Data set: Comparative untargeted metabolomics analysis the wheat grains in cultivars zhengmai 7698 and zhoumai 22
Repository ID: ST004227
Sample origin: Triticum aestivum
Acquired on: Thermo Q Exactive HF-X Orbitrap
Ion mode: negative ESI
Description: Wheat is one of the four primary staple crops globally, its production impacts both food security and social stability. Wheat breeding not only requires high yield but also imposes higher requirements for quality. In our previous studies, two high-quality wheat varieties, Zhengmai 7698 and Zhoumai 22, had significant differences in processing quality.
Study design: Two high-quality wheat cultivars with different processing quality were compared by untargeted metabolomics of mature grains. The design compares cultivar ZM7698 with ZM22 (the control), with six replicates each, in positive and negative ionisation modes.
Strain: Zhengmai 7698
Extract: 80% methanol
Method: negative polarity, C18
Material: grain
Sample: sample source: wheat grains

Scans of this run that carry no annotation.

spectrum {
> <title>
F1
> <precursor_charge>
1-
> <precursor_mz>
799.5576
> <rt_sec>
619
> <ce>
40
m/z | I(rel)
----- | -----
300.983 | 10000
710.734 | 3716
508.170 | 2025
191.784 | 1785
250.108 | 1759
333.171 | 1732
96.881 | 1659
125.130 | 1613
}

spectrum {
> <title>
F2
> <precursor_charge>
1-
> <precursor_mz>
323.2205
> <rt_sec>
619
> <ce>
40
m/z | I(rel)
----- | -----
255.233 | 10000
323.221 | 5669
300.980 | 734
279.271 | 365
255.205 | 316
}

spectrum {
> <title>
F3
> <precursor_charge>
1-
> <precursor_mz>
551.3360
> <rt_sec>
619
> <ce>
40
m/z | I(rel)
----- | -----
255.233 | 10000
213.988 | 7954
213.962 | 6367
551.338 | 5601
152.995 | 5146
78.958 | 5142
300.976 | 3501
159.104 | 3477
391.229 | 2842
112.986 | 2681
347.226 | 1387
295.098 | 1240
483.279 | 1024
502.325 | 875
52.049 | 850
114.863 | 820
}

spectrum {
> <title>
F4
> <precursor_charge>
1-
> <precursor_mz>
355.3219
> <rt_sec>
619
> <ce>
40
m/z | I(rel)
----- | -----
355.322 | 10000
301.010 | 1169
300.966 | 720
116.928 | 470
218.985 | 362
112.985 | 289
190.992 | 270
314.993 | 256
334.999 | 237
309.318 | 232
283.865 | 211
151.837 | 208
252.072 | 203
197.926 | 197
249.751 | 186
66.927 | 181
}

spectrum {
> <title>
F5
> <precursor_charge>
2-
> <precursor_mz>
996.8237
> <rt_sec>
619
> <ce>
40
m/z | I(rel)
----- | -----
301.001 | 10000
710.437 | 3372
1046.253 | 2119
630.490 | 1903
710.309 | 1505
524.895 | 1497
}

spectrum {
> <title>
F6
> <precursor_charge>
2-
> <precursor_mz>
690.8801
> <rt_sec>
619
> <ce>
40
m/z | I(rel)
----- | -----
300.972 | 10000
301.014 | 6382
710.315 | 4177
152.995 | 3230
1046.202 | 2203
953.959 | 2076
710.432 | 2034
491.638 | 1949
}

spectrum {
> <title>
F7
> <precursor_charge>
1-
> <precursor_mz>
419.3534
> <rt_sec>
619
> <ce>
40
m/z | I(rel)
----- | -----
419.357 | 10000
151.076 | 2737
136.052 | 1445
123.046 | 487
301.006 | 425
239.777 | 352
122.038 | 349
401.313 | 331
72.092 | 323
66.959 | 304
}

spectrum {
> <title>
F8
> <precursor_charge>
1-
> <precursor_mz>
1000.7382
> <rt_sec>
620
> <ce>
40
m/z | I(rel)
----- | -----
279.233 | 10000
1000.739 | 6211
300.990 | 2202
78.958 | 1247
711.007 | 672
152.996 | 502
279.201 | 376
}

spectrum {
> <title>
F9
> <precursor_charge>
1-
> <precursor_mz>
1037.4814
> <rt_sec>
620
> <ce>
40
m/z | I(rel)
----- | -----
833.519 | 10000
300.998 | 9297
255.235 | 4333
78.958 | 3232
398.972 | 2791
137.948 | 2097
757.753 | 2020
162.057 | 2012
88.123 | 1818
465.847 | 1757
}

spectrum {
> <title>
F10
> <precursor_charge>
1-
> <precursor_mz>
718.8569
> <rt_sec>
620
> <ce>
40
m/z | I(rel)
----- | -----
301.008 | 10000
78.958 | 4683
256.240 | 4404
255.235 | 4397
300.966 | 3894
152.996 | 3201
74.882 | 2766
111.932 | 2632
408.363 | 2590
104.965 | 2583
376.098 | 2395
87.103 | 2384
181.822 | 2360
}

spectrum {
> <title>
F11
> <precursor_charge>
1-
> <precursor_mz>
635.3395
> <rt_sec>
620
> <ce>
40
m/z | I(rel)
----- | -----
300.976 | 10000
112.986 | 4075
301.018 | 3613
88.933 | 2202
342.159 | 2147
81.114 | 1888
}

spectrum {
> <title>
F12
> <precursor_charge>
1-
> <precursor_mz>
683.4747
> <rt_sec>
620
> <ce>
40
m/z | I(rel)
----- | -----
215.875 | 10000
300.997 | 4258
215.902 | 3354
148.152 | 1201
56.044 | 1062
}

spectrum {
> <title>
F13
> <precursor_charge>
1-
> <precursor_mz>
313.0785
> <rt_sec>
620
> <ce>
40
m/z | I(rel)
----- | -----
91.021 | 10000
300.976 | 2881
74.990 | 2313
75.008 | 1245
267.272 | 1063
272.999 | 905
301.018 | 818
146.961 | 756
255.237 | 587
93.001 | 582
174.957 | 555
148.967 | 527
140.996 | 522
}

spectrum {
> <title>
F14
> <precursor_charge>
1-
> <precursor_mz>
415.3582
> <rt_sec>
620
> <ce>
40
m/z | I(rel)
----- | -----
415.361 | 10000
279.232 | 1915
346.951 | 710
301.003 | 607
300.955 | 532
347.223 | 455
53.933 | 347
}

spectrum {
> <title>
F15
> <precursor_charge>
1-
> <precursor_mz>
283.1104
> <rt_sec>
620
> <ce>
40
m/z | I(rel)
----- | -----
283.110 | 10000
267.079 | 1058
214.221 | 673
268.091 | 239
214.195 | 207
262.996 | 118
216.990 | 105
214.994 | 85
202.995 | 77
242.987 | 75
194.988 | 70
264.280 | 61
266.968 | 58
}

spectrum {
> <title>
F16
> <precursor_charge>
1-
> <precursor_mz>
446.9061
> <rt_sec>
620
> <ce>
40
m/z | I(rel)
----- | -----
174.955 | 10000
146.960 | 4531
242.943 | 4507
214.116 | 3088
300.979 | 737
310.937 | 600
118.966 | 454
199.171 | 398
}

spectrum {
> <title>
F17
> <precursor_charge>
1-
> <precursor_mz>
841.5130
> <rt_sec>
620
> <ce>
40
m/z | I(rel)
----- | -----
216.210 | 10000
216.236 | 9150
300.984 | 5986
80.964 | 4138
478.291 | 2336
380.968 | 2285
135.164 | 2229
618.644 | 2109
}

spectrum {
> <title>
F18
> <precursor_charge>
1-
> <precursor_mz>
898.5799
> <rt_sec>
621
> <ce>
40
m/z | I(rel)
----- | -----
300.983 | 10000
710.134 | 2798
710.008 | 2312
662.628 | 1499
545.201 | 1375
258.133 | 1332
110.852 | 1179
}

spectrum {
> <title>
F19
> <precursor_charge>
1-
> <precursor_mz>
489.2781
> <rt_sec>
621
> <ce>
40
m/z | I(rel)
----- | -----
283.111 | 10000
301.001 | 950
148.957 | 529
267.080 | 305
}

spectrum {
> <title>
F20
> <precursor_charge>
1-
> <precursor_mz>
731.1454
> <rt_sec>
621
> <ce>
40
m/z | I(rel)
----- | -----
300.991 | 10000
112.985 | 6768
255.236 | 3577
710.719 | 2209
710.575 | 2052
326.271 | 2021
323.226 | 1785
248.963 | 1665
71.013 | 1259
261.029 | 1056
64.012 | 1055
}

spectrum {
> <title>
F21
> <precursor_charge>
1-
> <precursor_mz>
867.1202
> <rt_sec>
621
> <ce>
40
m/z | I(rel)
----- | -----
301.002 | 10000
711.788 | 2391
397.336 | 2238
526.398 | 1783
}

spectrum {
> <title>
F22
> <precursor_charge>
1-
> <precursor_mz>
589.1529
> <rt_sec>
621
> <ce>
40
m/z | I(rel)
----- | -----
112.985 | 10000
248.961 | 5078
316.948 | 2861
180.972 | 1871
385.191 | 514
174.955 | 438
384.935 | 353
}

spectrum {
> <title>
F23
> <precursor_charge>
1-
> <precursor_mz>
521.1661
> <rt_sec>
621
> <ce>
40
m/z | I(rel)
----- | -----
112.985 | 10000
248.960 | 4517
316.948 | 1534
180.972 | 1459
385.191 | 403
300.990 | 322
}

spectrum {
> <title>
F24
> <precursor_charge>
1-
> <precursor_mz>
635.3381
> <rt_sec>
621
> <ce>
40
m/z | I(rel)
----- | -----
301.002 | 10000
255.236 | 2150
300.961 | 1860
525.802 | 1256
594.508 | 1157
295.726 | 1060
71.084 | 1058
}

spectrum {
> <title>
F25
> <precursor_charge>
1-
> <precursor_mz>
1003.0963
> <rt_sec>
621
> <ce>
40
m/z | I(rel)
----- | -----
301.010 | 10000
279.234 | 7573
280.236 | 6050
300.966 | 5244
714.069 | 3354
78.958 | 2793
687.464 | 1768
494.973 | 1752
248.130 | 1406
466.353 | 1349
238.237 | 1282
}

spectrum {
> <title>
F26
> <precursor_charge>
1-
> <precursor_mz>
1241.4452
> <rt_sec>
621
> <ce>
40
m/z | I(rel)
----- | -----
300.966 | 10000
301.023 | 7061
714.159 | 5078
881.958 | 3357
98.920 | 3110
328.191 | 2959
189.211 | 2737
}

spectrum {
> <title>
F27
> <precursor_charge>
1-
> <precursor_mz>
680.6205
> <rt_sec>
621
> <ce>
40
m/z | I(rel)
----- | -----
680.621 | 10000
337.348 | 2874
300.990 | 1873
383.355 | 1622
438.395 | 763
223.209 | 455
365.341 | 436
265.217 | 425
73.028 | 396
253.218 | 360
60.045 | 296
257.275 | 288
137.115 | 270
}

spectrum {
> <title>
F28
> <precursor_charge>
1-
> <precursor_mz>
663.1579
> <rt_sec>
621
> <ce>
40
m/z | I(rel)
----- | -----
112.984 | 10000
301.009 | 4121
255.236 | 3193
300.967 | 2334
323.223 | 2333
248.962 | 2294
180.974 | 1768
459.200 | 1646
385.194 | 1594
391.212 | 1179
595.433 | 1146
527.621 | 948
}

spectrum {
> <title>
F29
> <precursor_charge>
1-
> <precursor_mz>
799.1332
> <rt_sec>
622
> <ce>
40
m/z | I(rel)
----- | -----
214.840 | 10000
301.011 | 1829
112.985 | 1366
198.064 | 798
}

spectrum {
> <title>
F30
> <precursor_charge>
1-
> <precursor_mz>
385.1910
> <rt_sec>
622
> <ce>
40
m/z | I(rel)
----- | -----
112.984 | 10000
385.191 | 2576
248.960 | 1589
180.972 | 1575
355.179 | 391
}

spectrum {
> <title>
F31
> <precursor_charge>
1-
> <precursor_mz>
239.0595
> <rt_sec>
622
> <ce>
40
m/z | I(rel)
----- | -----
223.028 | 10000
102.956 | 4246
91.021 | 668
74.990 | 537
223.005 | 432
112.986 | 346
222.993 | 326
}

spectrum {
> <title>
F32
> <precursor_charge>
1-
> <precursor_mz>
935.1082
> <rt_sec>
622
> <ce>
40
m/z | I(rel)
----- | -----
213.958 | 10000
300.986 | 2959
910.913 | 708
134.149 | 686
84.980 | 578
322.751 | 572
}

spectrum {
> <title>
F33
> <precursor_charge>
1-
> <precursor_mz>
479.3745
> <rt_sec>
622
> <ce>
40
m/z | I(rel)
----- | -----
479.368 | 10000
300.988 | 9370
419.361 | 3108
151.077 | 1565
137.061 | 1379
166.052 | 1360
341.312 | 1257
136.053 | 1162
167.056 | 970
159.131 | 792
107.900 | 768
57.034 | 748
}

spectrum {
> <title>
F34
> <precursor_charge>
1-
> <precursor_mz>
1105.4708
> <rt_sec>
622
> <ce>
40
m/z | I(rel)
----- | -----
300.992 | 10000
300.934 | 2352
554.108 | 1725
301.056 | 1688
395.964 | 1649
236.046 | 1636
711.880 | 1586
}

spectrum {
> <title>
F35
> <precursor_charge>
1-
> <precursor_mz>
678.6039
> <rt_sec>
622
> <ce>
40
m/z | I(rel)
----- | -----
214.101 | 10000
678.607 | 6475
300.988 | 3643
214.128 | 3030
335.336 | 1749
381.340 | 904
498.728 | 807
572.012 | 794
429.135 | 784
97.075 | 765
69.087 | 737
}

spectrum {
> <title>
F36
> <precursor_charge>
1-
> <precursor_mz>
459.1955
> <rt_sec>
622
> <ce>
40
m/z | I(rel)
----- | -----
255.233 | 10000
112.984 | 8604
323.220 | 8438
391.225 | 1970
180.973 | 772
152.995 | 567
300.998 | 521
255.205 | 367
323.179 | 322
}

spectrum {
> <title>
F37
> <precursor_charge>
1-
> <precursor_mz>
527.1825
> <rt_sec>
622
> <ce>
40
m/z | I(rel)
----- | -----
112.984 | 10000
323.220 | 6343
255.233 | 4863
180.972 | 1321
391.207 | 925
248.959 | 635
301.000 | 444
459.208 | 385
}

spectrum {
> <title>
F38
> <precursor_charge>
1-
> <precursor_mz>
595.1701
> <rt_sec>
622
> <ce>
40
m/z | I(rel)
----- | -----
112.985 | 10000
323.221 | 4451
255.233 | 4170
248.960 | 1455
180.972 | 1434
391.207 | 1146
459.195 | 925
301.004 | 718
}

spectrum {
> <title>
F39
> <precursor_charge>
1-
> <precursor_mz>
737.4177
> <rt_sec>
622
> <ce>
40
m/z | I(rel)
----- | -----
255.233 | 10000
323.221 | 7612
112.984 | 4841
301.006 | 2971
533.462 | 1707
710.938 | 1203
300.965 | 1008
391.212 | 919
104.095 | 605
65.903 | 594
229.039 | 532
255.205 | 498
}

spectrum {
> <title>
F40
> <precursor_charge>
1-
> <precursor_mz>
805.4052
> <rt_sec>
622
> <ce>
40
m/z | I(rel)
----- | -----
301.006 | 10000
255.233 | 9155
112.985 | 6641
323.224 | 6499
711.117 | 3933
391.211 | 2117
528.267 | 1705
274.091 | 1608
223.007 | 1453
}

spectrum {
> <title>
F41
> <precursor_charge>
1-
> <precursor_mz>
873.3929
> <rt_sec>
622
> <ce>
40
m/z | I(rel)
----- | -----
300.984 | 10000
255.236 | 2715
112.985 | 2341
711.458 | 2279
323.226 | 2114
711.341 | 1581
831.952 | 1433
309.917 | 1428
533.476 | 1411
437.926 | 1270
158.841 | 1154
127.992 | 1005
}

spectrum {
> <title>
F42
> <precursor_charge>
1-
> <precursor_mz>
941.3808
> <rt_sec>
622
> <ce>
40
m/z | I(rel)
----- | -----
215.225 | 10000
300.984 | 2664
255.235 | 1370
526.234 | 1041
863.340 | 945
112.985 | 920
937.334 | 912
267.080 | 828
319.305 | 782
323.225 | 762
}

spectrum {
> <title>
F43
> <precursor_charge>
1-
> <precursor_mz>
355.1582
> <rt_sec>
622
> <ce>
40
m/z | I(rel)
----- | -----
355.158 | 10000
116.927 | 7520
99.925 | 3799
115.920 | 2137
215.211 | 697
100.933 | 618
341.223 | 315
300.987 | 266
}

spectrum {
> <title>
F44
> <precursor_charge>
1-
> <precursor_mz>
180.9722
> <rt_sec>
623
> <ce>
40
m/z | I(rel)
----- | -----
112.984 | 10000
}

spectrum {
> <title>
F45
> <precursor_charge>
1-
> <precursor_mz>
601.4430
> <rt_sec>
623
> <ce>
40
m/z | I(rel)
----- | -----
255.233 | 10000
323.221 | 8032
533.455 | 3118
78.958 | 1606
218.060 | 1024
209.082 | 517
255.205 | 439
}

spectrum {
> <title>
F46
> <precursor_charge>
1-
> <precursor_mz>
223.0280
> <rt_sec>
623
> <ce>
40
m/z | I(rel)
----- | -----
223.028 | 10000
74.990 | 875
149.009 | 698
206.996 | 379
93.000 | 195
202.995 | 111
182.990 | 66
116.995 | 51
}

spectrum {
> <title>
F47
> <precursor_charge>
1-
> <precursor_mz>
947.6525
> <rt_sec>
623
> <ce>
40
m/z | I(rel)
----- | -----
255.233 | 10000
323.221 | 5952
533.456 | 4043
300.990 | 1644
601.448 | 1125
825.472 | 850
388.324 | 842
416.465 | 822
223.788 | 758
575.605 | 748
301.704 | 744
}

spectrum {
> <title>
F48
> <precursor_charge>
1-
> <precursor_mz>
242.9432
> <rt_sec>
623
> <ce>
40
m/z | I(rel)
----- | -----
174.955 | 10000
146.960 | 7075
118.965 | 1307
202.994 | 304
160.978 | 303
}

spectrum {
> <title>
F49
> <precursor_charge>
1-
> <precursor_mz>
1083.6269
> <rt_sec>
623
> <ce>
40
m/z | I(rel)
----- | -----
300.978 | 10000
255.232 | 8345
323.221 | 5752
301.021 | 2297
710.848 | 2133
805.670 | 1593
727.064 | 1370
533.463 | 1300
669.431 | 1272
166.218 | 1129
396.090 | 1125
105.106 | 1117
164.128 | 1094
89.923 | 926
}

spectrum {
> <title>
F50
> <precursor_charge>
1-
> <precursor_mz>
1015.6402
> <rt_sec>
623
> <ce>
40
m/z | I(rel)
----- | -----
255.233 | 10000
323.221 | 7178
300.976 | 4224
533.460 | 2822
601.450 | 1863
112.986 | 1592
301.030 | 1565
628.904 | 1329
358.052 | 1094
120.122 | 1005
97.855 | 985
}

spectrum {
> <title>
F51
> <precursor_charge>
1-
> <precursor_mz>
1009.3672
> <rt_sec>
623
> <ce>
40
m/z | I(rel)
----- | -----
300.971 | 10000
301.015 | 7266
709.872 | 5371
255.237 | 2681
468.974 | 2671
178.011 | 2374
76.930 | 2195
323.225 | 2162
788.737 | 2119
}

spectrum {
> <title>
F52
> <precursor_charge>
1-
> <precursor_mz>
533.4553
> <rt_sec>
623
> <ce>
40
m/z | I(rel)
----- | -----
255.233 | 10000
533.455 | 7432
214.769 | 388
}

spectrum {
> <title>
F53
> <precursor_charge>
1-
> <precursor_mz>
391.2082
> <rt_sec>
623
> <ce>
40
m/z | I(rel)
----- | -----
255.233 | 10000
323.221 | 3140
112.985 | 2247
152.995 | 1216
300.990 | 393
}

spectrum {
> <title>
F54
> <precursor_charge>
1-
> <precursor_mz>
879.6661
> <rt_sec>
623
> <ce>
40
m/z | I(rel)
----- | -----
255.233 | 10000
216.106 | 5903
533.455 | 4695
323.221 | 4524
301.006 | 1593
216.081 | 1572
264.325 | 738
234.247 | 734
766.543 | 687
}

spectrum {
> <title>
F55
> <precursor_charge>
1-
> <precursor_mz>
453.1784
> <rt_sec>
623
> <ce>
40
m/z | I(rel)
----- | -----
112.984 | 10000
248.960 | 3892
180.972 | 2269
385.190 | 1423
174.955 | 671
214.014 | 482
146.960 | 442
316.949 | 427
213.987 | 405
}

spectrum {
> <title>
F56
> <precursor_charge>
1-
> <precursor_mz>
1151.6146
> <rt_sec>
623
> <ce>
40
m/z | I(rel)
----- | -----
255.232 | 10000
300.965 | 8369
301.020 | 7554
217.134 | 7271
323.225 | 6079
217.113 | 5723
712.265 | 3516
391.214 | 3164
669.436 | 2646
112.985 | 2583
217.156 | 2266
755.518 | 2104
300.912 | 2095
}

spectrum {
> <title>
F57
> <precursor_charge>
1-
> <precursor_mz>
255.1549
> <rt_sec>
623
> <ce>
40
m/z | I(rel)
----- | -----
255.233 | 10000
255.204 | 294
255.191 | 245
255.172 | 122
255.158 | 63
}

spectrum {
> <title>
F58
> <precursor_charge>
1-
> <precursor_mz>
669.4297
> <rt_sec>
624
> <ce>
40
m/z | I(rel)
----- | -----
255.233 | 10000
323.221 | 8374
112.985 | 2349
533.457 | 2051
300.989 | 1427
391.227 | 576
152.996 | 436
78.958 | 332
}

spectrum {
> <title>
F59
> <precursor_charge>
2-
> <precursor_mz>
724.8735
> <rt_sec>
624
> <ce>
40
m/z | I(rel)
----- | -----
300.996 | 10000
255.232 | 6001
171.101 | 5161
112.984 | 4619
709.697 | 3000
365.375 | 1707
316.947 | 1660
1417.865 | 1632
416.025 | 1522
212.244 | 1352
279.234 | 1320
}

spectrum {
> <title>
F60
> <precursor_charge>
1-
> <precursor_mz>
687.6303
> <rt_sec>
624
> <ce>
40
m/z | I(rel)
----- | -----
300.988 | 10000
255.236 | 5645
281.250 | 1577
373.115 | 1292
}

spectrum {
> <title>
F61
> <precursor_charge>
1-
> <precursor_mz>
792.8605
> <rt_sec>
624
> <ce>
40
m/z | I(rel)
----- | -----
300.972 | 10000
301.014 | 4609
255.236 | 3628
98.901 | 2561
}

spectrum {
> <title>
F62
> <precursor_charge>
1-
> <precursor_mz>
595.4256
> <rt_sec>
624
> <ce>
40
m/z | I(rel)
----- | -----
112.985 | 10000
323.220 | 5166
255.233 | 4744
595.426 | 4304
248.961 | 1497
180.972 | 1431
391.209 | 1283
216.874 | 998
459.198 | 870
}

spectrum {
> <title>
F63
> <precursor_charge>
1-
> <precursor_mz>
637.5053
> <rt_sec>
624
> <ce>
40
m/z | I(rel)
----- | -----
301.014 | 10000
300.966 | 6548
171.104 | 5479
395.896 | 5020
}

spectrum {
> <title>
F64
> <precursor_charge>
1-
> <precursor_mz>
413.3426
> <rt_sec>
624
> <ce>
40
m/z | I(rel)
----- | -----
413.343 | 10000
397.311 | 2125
109.066 | 819
300.984 | 703
355.306 | 668
357.320 | 499
369.323 | 291
301.866 | 211
88.879 | 207
160.966 | 199
91.129 | 189
}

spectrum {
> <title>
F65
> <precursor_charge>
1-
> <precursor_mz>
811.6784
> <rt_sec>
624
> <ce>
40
m/z | I(rel)
----- | -----
255.234 | 10000
215.872 | 8838
533.456 | 8071
215.897 | 1962
300.996 | 1913
802.721 | 1096
}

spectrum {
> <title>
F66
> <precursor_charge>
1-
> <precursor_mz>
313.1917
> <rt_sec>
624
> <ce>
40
m/z | I(rel)
----- | -----
313.192 | 10000
91.021 | 5635
255.233 | 3220
213.810 | 2262
213.837 | 1920
74.990 | 1569
301.008 | 1058
283.269 | 683
93.001 | 571
267.273 | 419
300.967 | 412
273.000 | 398
252.992 | 313
244.986 | 309
264.989 | 291
152.916 | 258
73.022 | 243
56.973 | 239
}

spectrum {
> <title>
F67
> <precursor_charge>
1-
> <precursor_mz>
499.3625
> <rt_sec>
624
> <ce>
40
m/z | I(rel)
----- | -----
125.096 | 10000
255.233 | 7856
499.368 | 6538
213.815 | 6372
187.097 | 3811
431.387 | 3633
243.125 | 3171
300.987 | 2744
261.138 | 2426
217.120 | 2273
213.779 | 2024
217.141 | 1951
213.851 | 1467
217.099 | 1367
97.065 | 1225
158.978 | 1075
213.882 | 953
213.751 | 751
}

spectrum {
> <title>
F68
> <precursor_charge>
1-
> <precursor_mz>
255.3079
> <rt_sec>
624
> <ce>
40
m/z | I(rel)
----- | -----
255.233 | 10000
255.204 | 333
255.190 | 217
255.172 | 151
}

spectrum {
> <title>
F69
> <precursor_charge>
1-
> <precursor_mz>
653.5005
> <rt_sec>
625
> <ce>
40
m/z | I(rel)
----- | -----
300.981 | 10000
255.235 | 2122
125.097 | 1968
485.974 | 1691
273.091 | 1522
150.036 | 1514
}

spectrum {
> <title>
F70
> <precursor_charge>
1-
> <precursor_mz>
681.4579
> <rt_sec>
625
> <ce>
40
m/z | I(rel)
----- | -----
300.981 | 10000
338.356 | 4052
337.354 | 2748
384.359 | 2087
383.357 | 1454
253.218 | 1338
301.023 | 1317
274.005 | 1049
219.065 | 1041
144.105 | 997
583.984 | 959
206.190 | 896
308.962 | 880
198.934 | 874
}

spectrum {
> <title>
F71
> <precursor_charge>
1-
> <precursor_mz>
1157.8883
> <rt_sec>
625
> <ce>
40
m/z | I(rel)
----- | -----
255.233 | 10000
300.993 | 7134
533.456 | 5752
323.225 | 2365
714.407 | 1990
811.690 | 1519
668.650 | 645
83.972 | 617
714.535 | 587
196.944 | 541
173.839 | 535
444.225 | 534
247.280 | 514
297.267 | 513
}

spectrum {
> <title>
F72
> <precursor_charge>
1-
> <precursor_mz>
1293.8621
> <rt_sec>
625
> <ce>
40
m/z | I(rel)
----- | -----
255.233 | 10000
300.991 | 6851
533.455 | 3799
323.220 | 3525
300.931 | 2253
714.473 | 1801
669.436 | 1765
214.798 | 1288
601.450 | 1287
353.038 | 1259
353.885 | 1243
308.249 | 1236
117.042 | 1110
}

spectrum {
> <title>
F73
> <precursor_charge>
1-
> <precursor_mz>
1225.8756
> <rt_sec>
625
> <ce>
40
m/z | I(rel)
----- | -----
255.233 | 10000
300.989 | 5459
533.457 | 4983
323.222 | 4446
710.489 | 1338
601.438 | 1323
1205.689 | 1083
1166.571 | 955
87.869 | 869
96.903 | 759
}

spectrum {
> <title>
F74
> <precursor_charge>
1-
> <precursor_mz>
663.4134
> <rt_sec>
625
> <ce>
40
m/z | I(rel)
----- | -----
112.985 | 10000
385.192 | 4316
595.436 | 3782
255.237 | 3496
323.227 | 3416
300.971 | 3108
248.965 | 2578
301.014 | 2484
180.974 | 1796
459.203 | 1632
181.852 | 923
119.922 | 865
143.109 | 839
73.040 | 828
436.848 | 789
148.129 | 785
77.068 | 764
}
